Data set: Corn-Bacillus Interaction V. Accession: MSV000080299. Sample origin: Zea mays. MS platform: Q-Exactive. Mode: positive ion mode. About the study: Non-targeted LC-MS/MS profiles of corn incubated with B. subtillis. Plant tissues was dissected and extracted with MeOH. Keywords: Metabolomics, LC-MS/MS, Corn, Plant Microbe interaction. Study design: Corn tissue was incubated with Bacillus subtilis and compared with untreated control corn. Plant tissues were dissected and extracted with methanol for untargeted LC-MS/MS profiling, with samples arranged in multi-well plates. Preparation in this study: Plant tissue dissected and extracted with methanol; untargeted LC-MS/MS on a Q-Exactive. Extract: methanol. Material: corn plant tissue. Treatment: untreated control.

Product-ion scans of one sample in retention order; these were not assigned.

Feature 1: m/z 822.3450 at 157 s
mass:
177.055 147.044 220.097 162.055 822.350 145.029 163.039 207.065 234.116 190.053 146.060 484.253 178.060 322.218 127.040 109.030 290.190 308.202 204.105 208.063 660.318 175.040 219.116 174.057 163.060 498.266 305.189 221.102
height:
100.0 30.4 29.0 28.9 25.7 23.0 18.8 17.4 17.2 12.3 10.4 9.6 9.4 9.4 8.0 7.7 6.6 6.5 6.2 5.0 4.6 3.6 3.5 3.2 2.9 2.9 2.5 2.5

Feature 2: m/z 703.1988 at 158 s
mass:
162.055 190.050 208.061 163.058 109.028 316.081 334.092 270.076 127.039 191.053 352.103 262.071 146.060 298.070 209.064
height:
100.0 34.1 21.7 10.0 8.0 7.0 6.3 5.8 4.2 4.2 3.5 3.1 2.8 2.4 2.3

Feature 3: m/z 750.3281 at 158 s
mass:
177.055 204.102 147.044 750.324 121.028 162.055 145.028 468.249 292.201 146.060 203.118 178.058 190.050 274.196 205.106 275.179 234.113 469.253 322.213 109.029 151.041 174.057 208.064 604.300 148.049 192.068 127.040 248.132
height:
100.0 71.3 60.9 45.8 32.4 28.6 25.9 22.1 20.9 12.4 11.0 11.0 10.7 10.4 9.1 7.2 7.1 6.7 6.7 6.6 6.5 6.3 6.2 6.1 6.0 6.0 5.6 5.4

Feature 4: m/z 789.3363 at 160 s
mass:
147.044 204.102 146.060 163.039 789.333 162.055 174.055 292.201 643.299 205.106 454.233 109.028 203.118 274.192 190.050 275.179 192.068 148.048 220.100 221.132 234.116 147.065 293.210 208.063 177.057 164.044 455.245 119.050
height:
100.0 95.8 89.1 55.8 54.2 35.7 29.3 27.8 14.4 13.8 13.3 13.3 13.1 13.1 11.4 10.3 10.1 9.4 8.8 7.3 6.2 6.1 5.9 5.8 5.8 5.8 5.7 5.0

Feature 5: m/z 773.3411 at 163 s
mass:
147.044 204.102 773.339 146.060 292.201 148.047 174.055 438.239 119.049 274.191 203.118 205.105 627.303 275.173 218.118 192.066 109.029 221.129 628.307 439.241 91.054 162.055
height:
100.0 40.2 24.7 23.5 11.8 9.9 8.8 7.6 7.6 6.7 6.2 5.3 4.6 3.7 3.4 3.0 2.5 2.5 2.3 2.1 2.1 2.1

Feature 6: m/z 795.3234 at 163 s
mass:
795.322 162.055 460.220 177.055 190.050 146.060 208.061 207.065 461.224 147.044 174.058 204.105 192.068 109.030 145.030 178.060 163.061 234.116 334.097 121.030 127.040 235.118 85.029 163.040 124.041 147.065 316.085 119.050
height:
100.0 38.4 33.1 20.5 16.6 11.8 11.2 10.8 9.9 8.5 6.6 5.8 5.7 5.3 5.1 4.8 4.1 4.0 3.9 2.5 2.4 2.3 1.9 1.9 1.8 1.8 1.7 1.6

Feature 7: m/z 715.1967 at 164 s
mass:
715.196 520.143 376.101 538.153 521.146 162.055 478.132 432.127 374.084 448.121 177.055 539.166 418.110 214.051 146.060 377.105 316.080 147.046 200.035 190.052 358.096 127.041 479.144 109.030 208.063 474.142 520.072 207.068
height:
100.0 21.1 12.2 10.6 5.8 5.0 3.5 3.5 3.3 2.8 2.6 2.2 2.1 2.1 2.0 1.9 1.9 1.7 1.7 1.4 1.3 1.1 1.1 1.1 1.1 1.0 0.7 0.6

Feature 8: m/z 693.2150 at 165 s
mass:
146.060 174.055 192.066 109.029 178.050 318.097 147.063 162.055 127.039 336.108 175.061 193.069 300.086 147.045 190.053 208.064 177.055 97.029 207.065 246.076 81.034 319.100 196.061 447.356 86.097
height:
100.0 49.7 46.4 12.6 12.1 11.6 10.4 9.3 9.3 7.7 6.0 5.0 4.6 3.9 3.7 3.7 3.6 3.3 2.8 2.7 2.6 2.5 2.2 2.2 2.1

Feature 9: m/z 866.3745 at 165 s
mass:
177.055 207.065 234.113 145.029 866.372 175.039 322.212 162.055 498.260 178.058 147.044 304.202 233.129 208.070 190.050 235.116 305.183 323.215 248.129 499.262 690.324 146.060 117.033 351.107 251.139 119.049 109.029 163.059
height:
100.0 54.9 45.2 29.1 19.5 18.3 18.1 17.4 12.7 9.7 7.6 7.6 7.0 6.9 6.7 6.7 6.7 4.8 4.8 4.2 3.9 3.9 3.7 3.6 2.9 2.9 2.7 2.2

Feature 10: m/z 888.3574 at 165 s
mass:
888.354 162.055 520.242 190.050 521.245 208.060 207.065 146.060 109.029 177.057 344.195 163.061 199.039 161.062 175.041 194.048 147.046 127.041 151.040 85.029 191.055 270.078 174.057 334.095 316.088 204.105 81.034 268.087
height:
100.0 82.2 78.3 30.2 24.3 22.3 21.8 14.4 13.3 12.2 11.3 9.1 8.6 8.6 8.4 7.7 7.3 7.2 3.8 3.7 3.6 3.5 3.4 3.3 3.1 3.0 3.0 2.9

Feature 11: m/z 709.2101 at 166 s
mass:
146.060 174.055 192.066 194.045 318.097 147.063 109.028 127.039 336.108 520.142 175.059 193.069 300.086 166.050 162.055 97.028 207.065 246.076 177.055 81.034 147.045 447.347
height:
100.0 50.8 47.3 11.9 10.8 9.0 8.9 8.3 8.3 5.5 5.1 5.0 4.5 4.1 3.8 3.3 3.0 2.9 2.9 2.8 2.5 2.5

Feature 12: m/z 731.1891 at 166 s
mass:
520.143 162.055 521.146 538.151 376.101 146.060 566.148 731.182 177.055 190.052 207.069 147.046 208.065 374.091 109.030 432.135 174.058 81.034 375.098 627.661 127.040 567.158 418.119 85.029 214.050 264.021 546.634 448.124
height:
100.0 49.9 30.3 27.1 24.3 22.0 20.2 14.8 14.7 13.4 11.3 10.4 10.2 9.6 9.0 8.7 8.3 7.1 4.7 4.7 4.5 4.2 4.2 4.0 4.0 3.8 3.8 3.5

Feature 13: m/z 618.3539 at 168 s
mass:
169.136 358.198 197.132 162.079 177.058 86.098 120.083 359.208 162.058 233.169 170.138 261.148 146.062 198.135 261.170 144.068 147.046 145.031 178.061 358.157 109.030 207.067 124.041 245.132 190.052 505.274
height:
100.0 69.4 65.6 27.5 24.5 22.5 21.0 14.2 13.7 10.8 9.0 9.0 8.2 7.6 7.5 7.2 6.5 6.3 4.9 4.1 3.9 3.9 2.5 2.3 2.2 2.2

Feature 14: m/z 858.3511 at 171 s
mass:
858.342 162.055 520.243 190.053 177.054 146.060 208.064 490.233 521.246 207.065 127.040 147.046 109.029 174.057 344.200 163.060 491.242 145.029 270.079 192.067 334.097 81.034 199.038 682.302 151.041 97.030 175.041 124.040
height:
100.0 98.1 52.5 29.3 24.7 22.0 21.5 20.3 17.3 12.1 11.3 10.6 10.1 9.4 8.6 7.9 7.9 4.8 4.1 4.1 3.9 3.7 3.6 3.6 3.3 3.2 3.0 2.9

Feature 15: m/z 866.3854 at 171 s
mass:
162.055 177.055 234.113 207.065 190.050 145.028 146.060 208.064 690.324 163.059 322.213 175.039 109.028 498.261 178.058 174.055 235.116 127.039 147.044 316.084 334.097 691.339 352.109 191.056 304.206 305.190 673.307 233.132
height:
100.0 97.0 62.2 53.1 44.6 26.5 22.0 20.7 18.3 15.8 14.9 14.7 13.7 13.4 12.1 12.1 10.2 10.1 9.2 8.3 6.9 6.8 6.3 6.3 5.9 5.8 5.7 5.6

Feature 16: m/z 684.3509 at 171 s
mass:
147.044 204.102 684.350 162.055 148.048 190.050 292.201 274.191 203.118 119.049 538.313 205.105 218.118 109.028 438.240 127.039 539.316 146.060 207.066 208.061 275.172 163.059
height:
100.0 38.9 31.2 24.0 10.5 9.4 8.1 7.5 6.4 6.2 5.7 5.6 4.1 3.6 3.2 3.1 2.8 2.6 2.6 2.6 2.6 2.2

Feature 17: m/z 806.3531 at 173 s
mass:
162.055 177.055 190.050 147.044 204.102 208.064 806.350 207.065 109.030 146.060 234.112 163.059 145.029 316.081 127.040 292.206 178.061 468.259 660.329 334.098 191.056 174.057 270.080 81.034 175.041 148.049
height:
100.0 42.0 37.4 31.2 21.7 21.0 17.3 12.7 11.4 10.9 9.7 8.9 8.7 7.7 7.3 5.1 4.9 4.5 4.3 4.0 3.8 3.8 3.8 3.6 3.1 2.2

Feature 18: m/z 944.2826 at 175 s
mass:
162.055 190.050 177.055 208.064 146.060 207.065 109.028 127.039 334.092 163.059 174.058 145.030 147.046 175.042 352.110 316.087 81.035 192.067 270.079 191.054 119.050 209.067
height:
100.0 40.6 28.3 27.0 23.9 20.1 12.5 9.7 9.0 8.4 7.3 7.1 6.8 6.1 6.1 5.5 5.3 4.1 2.4 2.3 2.2 2.1

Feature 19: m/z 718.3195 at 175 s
mass:
718.318 162.055 207.066 146.060 190.050 147.044 177.055 208.064 109.030 175.042 140.070 518.211 174.057 127.040 163.060 204.105 163.041 181.052 81.034 124.041 192.068 119.050 447.349 292.205 85.029 332.123 315.098 203.119
height:
100.0 48.7 21.5 17.0 16.5 14.3 11.4 9.8 8.3 8.3 8.1 6.9 6.5 6.1 3.6 3.4 3.0 2.6 2.3 2.2 2.2 2.1 2.1 2.1 2.0 2.0 1.9 1.8

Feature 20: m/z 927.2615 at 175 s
mass:
162.055 207.065 190.050 208.064 146.060 175.039 177.055 109.028 147.046 127.039 163.058 174.055 334.093 316.087 119.051 352.110 81.034 297.080 145.029 270.079 268.084 192.068 151.041
height:
100.0 54.2 35.5 28.8 20.4 17.5 12.3 11.9 10.0 9.4 9.4 9.0 8.5 6.4 6.0 5.9 5.8 3.9 2.8 2.2 2.1 2.0 2.0

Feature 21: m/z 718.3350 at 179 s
mass:
147.044 204.102 718.333 119.049 148.047 292.201 203.118 162.055 274.191 572.296 205.105 438.239 218.118 207.065 275.172 146.060 573.301 91.054 386.203 190.050
height:
100.0 37.2 24.6 15.3 9.4 9.1 6.4 6.1 6.1 5.4 5.0 3.9 3.8 3.4 2.8 2.6 2.3 2.1 2.1 2.1

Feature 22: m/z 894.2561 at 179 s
mass:
162.055 190.050 146.060 208.060 174.055 109.029 316.081 127.039 163.059 192.066 207.065 334.092 177.055 352.102 191.053 270.076 81.034 147.063 300.086 147.046 175.041 262.075 209.067 298.075 447.354 254.084 317.090
height:
100.0 44.9 31.0 21.3 14.7 14.2 11.1 10.1 9.3 9.2 8.0 6.5 6.1 5.2 4.6 4.3 3.6 3.5 3.1 2.8 2.6 2.6 2.6 2.5 2.4 2.2 2.0

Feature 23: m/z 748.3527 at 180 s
mass:
177.055 204.102 147.044 162.055 748.345 119.049 145.029 146.060 468.249 292.202 234.112 178.058 190.050 207.065 205.105 203.118 109.029 274.191 263.091 322.212 208.063 174.057 469.261 275.179 127.041 97.029 137.061 191.073
height:
100.0 49.3 40.1 37.3 36.9 29.0 28.2 18.5 18.0 14.8 13.0 11.6 9.7 9.4 8.4 8.0 7.9 7.4 7.4 7.0 6.4 6.3 6.2 5.5 5.4 5.1 4.7 4.5

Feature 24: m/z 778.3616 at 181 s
mass:
162.055 177.055 190.050 146.060 208.060 234.113 145.028 119.049 109.030 163.059 778.357 127.040 207.066 147.044 322.213 174.055 498.270 81.034 334.097 184.076 178.060 192.068 316.086 175.041 85.029 151.040 97.029 304.205
height:
100.0 50.5 31.4 24.3 21.5 17.5 13.9 11.6 11.3 10.5 9.4 9.1 7.2 7.1 6.8 6.6 5.1 5.1 4.4 4.4 4.4 4.4 4.3 4.3 3.9 3.7 3.0 2.3

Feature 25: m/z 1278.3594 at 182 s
mass:
162.055 190.050 207.065 208.064 175.039 109.028 316.082 163.059 146.062 334.092 352.103 127.040 191.053 174.055 270.077 297.075 147.046 315.092 209.068 177.057 447.357 262.075 81.034 119.051 192.068
height:
100.0 40.8 31.0 20.7 9.8 9.4 9.4 9.0 8.1 8.0 6.2 6.2 5.8 5.1 4.9 4.6 3.9 3.6 3.4 3.4 3.1 3.1 3.1 2.8 2.5

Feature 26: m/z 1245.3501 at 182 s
mass:
162.055 190.050 146.060 208.060 316.081 174.055 109.028 163.059 334.093 270.076 127.039 352.104 177.055 192.068 207.068 81.034 262.075 191.056 298.075 147.066 254.086 209.066 318.101
height:
100.0 41.1 25.0 19.0 14.7 12.3 10.8 9.3 8.3 6.7 6.6 6.6 5.2 4.4 3.8 3.7 3.6 3.4 2.7 2.6 2.3 2.3 2.2

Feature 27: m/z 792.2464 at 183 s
mass:
162.055 792.247 146.060 207.065 174.055 190.050 177.055 374.085 109.028 208.064 192.066 230.042 147.044 175.039 127.040 163.061 265.158 145.031 124.041 268.085 178.060 119.050 447.353 81.034 270.080 300.089 191.054 97.029
height:
100.0 90.7 70.5 55.5 35.7 33.8 32.0 29.6 25.2 21.8 18.6 16.6 14.8 14.5 13.5 12.7 9.1 8.6 5.0 4.1 4.1 4.0 4.0 3.9 3.9 3.7 3.3 3.2

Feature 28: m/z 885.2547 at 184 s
mass:
162.055 146.060 190.050 208.060 174.055 177.055 109.029 207.065 330.146 181.050 127.039 316.081 192.068 259.149 163.060 147.046 137.061 179.073 191.056 157.100 145.030 447.353 147.065 334.098 270.081 175.041 81.034 300.091
height:
100.0 64.6 41.0 30.2 29.5 23.9 16.0 15.5 14.6 11.1 9.8 9.0 6.9 6.7 6.3 6.2 6.2 6.1 5.9 5.8 5.3 5.0 4.9 4.9 4.8 4.8 4.6 4.5

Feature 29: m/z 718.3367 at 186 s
mass:
147.044 204.102 162.055 718.336 207.066 177.055 119.049 146.060 572.295 190.050 175.039 148.049 109.030 140.070 484.206 292.205 205.108 203.121 573.311 174.057 555.284 438.246 208.063 145.029 127.040 91.055 274.194 215.142
height:
100.0 53.2 36.0 32.1 21.9 17.8 17.4 16.2 14.8 13.3 9.5 8.3 7.7 7.6 7.4 7.4 6.7 6.3 6.1 5.8 5.6 4.4 4.3 3.8 2.8 2.7 2.7 2.5

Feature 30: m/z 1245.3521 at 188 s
mass:
162.055 190.050 146.060 208.060 174.055 316.081 109.028 207.065 163.059 127.041 334.092 177.055 352.103 300.087 192.066 191.057 270.081 147.065 175.042 318.103 81.034 317.089 97.029 298.075
height:
100.0 39.2 36.7 16.7 16.5 14.6 13.6 9.6 8.7 8.6 7.0 6.9 6.3 6.0 5.1 4.6 4.5 4.0 3.7 3.2 3.2 2.9 2.8 2.7

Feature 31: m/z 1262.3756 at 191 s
mass:
162.055 146.060 190.050 207.065 208.064 174.055 175.039 109.028 316.082 163.059 127.039 192.066 334.093 352.102 300.085 270.081 191.053 147.065 147.046 119.050 177.057 262.076 447.357 297.079 209.067 315.089
height:
100.0 41.9 37.1 29.9 19.3 18.9 12.7 10.8 10.7 10.5 10.0 9.6 7.2 6.2 5.1 5.0 4.7 3.9 3.9 3.8 3.7 3.0 2.9 2.8 2.7 2.7

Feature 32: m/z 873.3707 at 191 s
mass:
433.173 463.184 162.055 146.060 434.177 464.187 190.050 174.057 207.065 177.057 109.030 208.064 192.065 127.041 175.042 163.061 145.030 147.045 147.065 316.085 334.098
height:
100.0 95.1 52.1 41.3 30.0 28.9 17.3 16.4 14.3 11.5 10.9 9.3 8.5 7.1 4.9 4.8 3.7 3.4 3.2 3.2 2.3

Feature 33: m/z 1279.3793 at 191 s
mass:
162.055 190.050 207.065 146.060 208.064 174.055 109.029 316.081 175.039 163.058 192.066 127.039 352.102 191.053 177.055 334.099 270.081 147.046 300.091 298.076 107.050 119.049 317.087 81.034
height:
100.0 36.3 31.4 30.7 23.9 14.9 13.0 10.8 10.7 10.7 9.9 9.0 6.7 6.0 5.9 5.6 4.8 4.7 4.3 3.7 3.6 2.3 2.2 2.1

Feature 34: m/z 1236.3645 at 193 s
mass:
162.055 146.060 190.050 174.055 109.028 208.064 316.081 207.065 163.059 127.039 192.066 334.091 300.091 191.053 270.076 352.109 81.034 177.057 147.065 175.041 447.356 145.030 317.089 298.075 147.046
height:
100.0 45.8 43.0 20.8 16.3 16.3 12.7 11.1 10.8 8.9 7.6 7.0 5.5 4.9 4.9 4.2 4.2 4.2 3.2 3.1 3.0 2.7 2.7 2.6 2.3

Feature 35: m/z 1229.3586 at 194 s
mass:
162.055 146.060 190.050 174.055 109.028 208.060 207.065 192.066 316.081 300.086 127.039 163.059 177.055 147.063 81.034 270.077 334.093 254.085 318.102 191.056 352.109 175.041 97.029 336.112 447.352 298.077 147.045 119.050
height:
100.0 69.5 41.0 36.3 21.9 17.2 13.8 12.6 11.7 10.5 9.9 9.6 6.8 6.5 6.4 6.0 5.9 5.1 5.0 5.0 4.9 4.2 3.6 3.6 3.3 3.2 3.0 2.9

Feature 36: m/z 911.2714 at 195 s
mass:
162.055 146.060 190.050 207.065 174.055 208.064 109.029 175.041 192.066 127.039 177.055 163.058 316.081 147.044 300.091 147.065 334.097 175.060 447.355 107.050 270.080 315.091 81.034 119.050 191.056 336.112 318.101 493.199
height:
100.0 74.9 40.6 37.5 33.2 20.0 17.1 16.5 13.6 12.4 12.0 9.4 9.0 8.2 6.2 5.8 5.4 5.1 4.9 4.9 4.7 4.7 4.4 2.8 2.7 2.5 2.5 2.4

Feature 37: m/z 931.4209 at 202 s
mass:
477.200 162.055 146.060 478.203 190.050 174.055 207.065 177.054 192.066 109.028 208.064 127.039 175.039 147.063 163.059 81.034 316.083 477.134 479.214 145.030 477.101 147.046 119.050 107.050 300.090 447.356
height:
100.0 44.8 41.2 27.1 15.0 14.0 13.5 9.2 8.4 7.4 7.3 5.4 5.4 5.1 4.0 3.9 3.7 3.4 2.9 2.8 2.7 2.5 2.4 2.4 2.3 2.0

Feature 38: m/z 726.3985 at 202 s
mass:
147.044 204.102 726.396 148.048 146.060 292.202 162.055 580.370 203.121 274.196 177.057 205.109 218.121 207.068 438.246 119.051 174.056 91.055
height:
100.0 35.3 31.3 11.2 8.1 7.8 6.8 6.2 5.8 5.5 5.4 5.4 4.2 4.2 3.9 3.6 2.2 2.1

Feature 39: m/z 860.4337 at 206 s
mass:
213.127 177.055 204.102 468.249 842.423 292.201 843.425 145.028 147.044 214.131 844.431 274.191 469.252 322.212 178.058 162.055 203.118 275.174 109.029 205.105 234.112 357.170 248.128 231.138 146.060 221.129 207.066 127.039
height:
100.0 98.5 76.0 44.9 39.6 34.9 28.1 27.6 26.3 18.0 13.2 12.3 12.3 12.2 11.5 11.1 10.7 10.5 9.6 8.5 8.3 7.8 6.9 6.7 6.6 5.9 5.4 5.3

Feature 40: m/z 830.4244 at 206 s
mass:
147.044 213.127 204.102 812.412 813.416 292.201 162.057 438.239 274.191 203.118 814.423 214.131 148.048 146.060 275.179 205.106 207.065 119.049 666.377 218.121 357.170 177.055 190.052 174.058 215.146 667.389 107.050 293.209
height:
100.0 78.2 63.7 48.5 32.0 17.8 14.7 12.7 10.8 10.7 10.5 10.2 8.9 8.7 8.1 7.0 7.0 6.6 6.4 6.2 4.9 4.6 4.4 3.9 3.8 3.7 3.7 3.7

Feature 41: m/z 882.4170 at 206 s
mass:
882.415 490.231 162.055 146.060 207.065 177.055 595.142 491.245 109.028 190.050 174.055 208.064 323.097 175.041 127.041 147.046 314.189 119.050 192.067 163.060 145.030 340.099 81.034 97.029 127.032 577.133 147.065 316.083
height:
100.0 89.6 60.5 40.2 29.1 27.1 26.2 21.2 17.6 17.3 14.6 13.2 13.0 11.3 11.3 10.7 8.5 7.6 7.3 6.2 4.4 4.1 4.1 3.4 3.3 3.0 2.5 2.4

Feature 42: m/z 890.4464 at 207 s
mass:
177.055 213.127 234.112 498.261 162.055 322.212 145.030 146.060 872.433 207.066 874.450 873.433 304.201 214.131 233.128 190.050 109.029 174.058 178.058 499.273 215.143 305.191 235.120 127.041 248.132 208.064 192.068 323.221
height:
100.0 57.7 57.6 30.8 30.0 29.8 25.2 22.3 18.3 13.7 12.3 11.8 11.1 9.6 9.2 9.2 8.3 8.3 8.3 8.1 8.1 7.8 6.5 5.9 5.7 5.2 5.1 4.8

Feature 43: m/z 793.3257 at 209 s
mass:
177.055 279.170 146.060 162.057 145.028 207.066 455.216 178.058 174.055 190.050 175.041 109.030 147.046 86.097 192.068 208.063 280.175 456.229 127.040
height:
100.0 29.0 21.9 20.5 19.1 13.1 12.1 11.5 7.9 7.4 6.3 6.2 5.4 4.5 4.4 4.3 4.0 3.7 2.2

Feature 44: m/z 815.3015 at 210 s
mass:
162.055 207.065 815.300 146.060 477.198 147.044 175.039 190.053 174.057 177.057 109.030 208.066 192.068 478.206 127.040 163.060 184.075 119.051 316.086 145.030 81.035 204.104 678.851 213.130 148.050 264.022 109.006
height:
100.0 73.2 62.6 58.6 54.6 38.6 37.4 26.6 24.9 21.3 21.0 20.8 16.3 9.1 8.8 8.3 8.0 7.2 6.9 6.9 6.6 6.5 6.0 5.6 5.5 5.4 4.6

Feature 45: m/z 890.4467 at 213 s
mass:
177.055 234.113 213.128 872.432 498.260 145.028 322.212 696.385 162.057 873.433 146.060 305.191 235.120 214.134 304.207 207.069 697.404 190.053 178.061 251.144 233.133 874.460 174.057 109.030 175.042 499.271 231.140 117.034
height:
100.0 70.7 61.5 31.9 25.5 25.4 21.6 18.7 18.2 16.6 13.2 12.0 8.2 7.8 7.8 7.8 7.7 7.5 7.0 6.5 6.5 6.3 6.1 5.6 5.4 5.3 3.9 2.9

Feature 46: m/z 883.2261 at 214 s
mass:
883.227 162.055 207.065 146.060 595.143 190.050 109.029 174.058 177.057 175.041 596.158 127.040 147.046 323.095 163.060 192.067 145.030 81.034 208.064 290.002 178.059 85.029 95.085
height:
100.0 68.5 38.3 38.2 37.9 28.2 22.4 18.6 18.5 16.3 13.0 11.9 10.9 10.6 10.2 9.7 6.2 6.0 5.5 3.8 3.4 2.8 2.7

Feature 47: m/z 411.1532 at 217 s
mass:
411.154 177.055 86.097 319.198 337.211 278.082 260.787 97.066 123.118 263.773 159.993 76.052
height:
100.0 9.7 8.3 7.3 5.9 4.2 4.1 4.0 3.8 3.6 3.1 3.0

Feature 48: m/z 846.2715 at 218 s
mass:
162.055 130.065 190.050 208.064 146.060 177.055 172.078 127.040 109.030 207.068 174.057 163.060 205.049 316.085 144.082 191.056 334.096 192.067 213.130
height:
100.0 38.9 35.1 22.4 16.3 10.9 10.6 10.6 9.7 9.6 7.3 7.1 5.8 5.2 3.3 3.1 2.9 2.6 2.2

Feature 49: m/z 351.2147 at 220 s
mass:
162.055 351.214 190.053 230.141 208.064 90.978 163.060 81.071 123.118 127.040 209.067 332.260 207.067 102.092 199.985 172.957
height:
100.0 93.4 24.0 23.6 15.7 11.7 6.8 4.9 4.8 4.2 3.3 3.0 3.0 2.8 2.8 2.7

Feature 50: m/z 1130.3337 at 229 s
mass:
177.055 162.055 109.028 146.060 268.082 127.039 124.040 444.129 207.065 190.053 174.057 145.030 208.064 106.030 97.029 250.074 163.060 81.034 192.068 175.041 169.051 213.130 316.084 139.040 178.060 190.037 147.046 104.081
height:
100.0 88.4 75.3 58.7 51.2 46.7 42.6 42.3 35.0 23.6 20.9 18.8 17.3 16.6 11.9 10.0 9.9 8.8 8.2 7.6 7.4 7.2 6.7 6.7 6.0 5.8 5.6 3.7

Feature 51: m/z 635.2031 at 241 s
mass:
635.201 177.055 145.030 207.068 177.010 109.029 560.827 145.020 261.089 127.040 92.083
height:
100.0 59.9 22.9 20.7 5.9 5.4 4.9 4.7 4.7 4.7 4.3
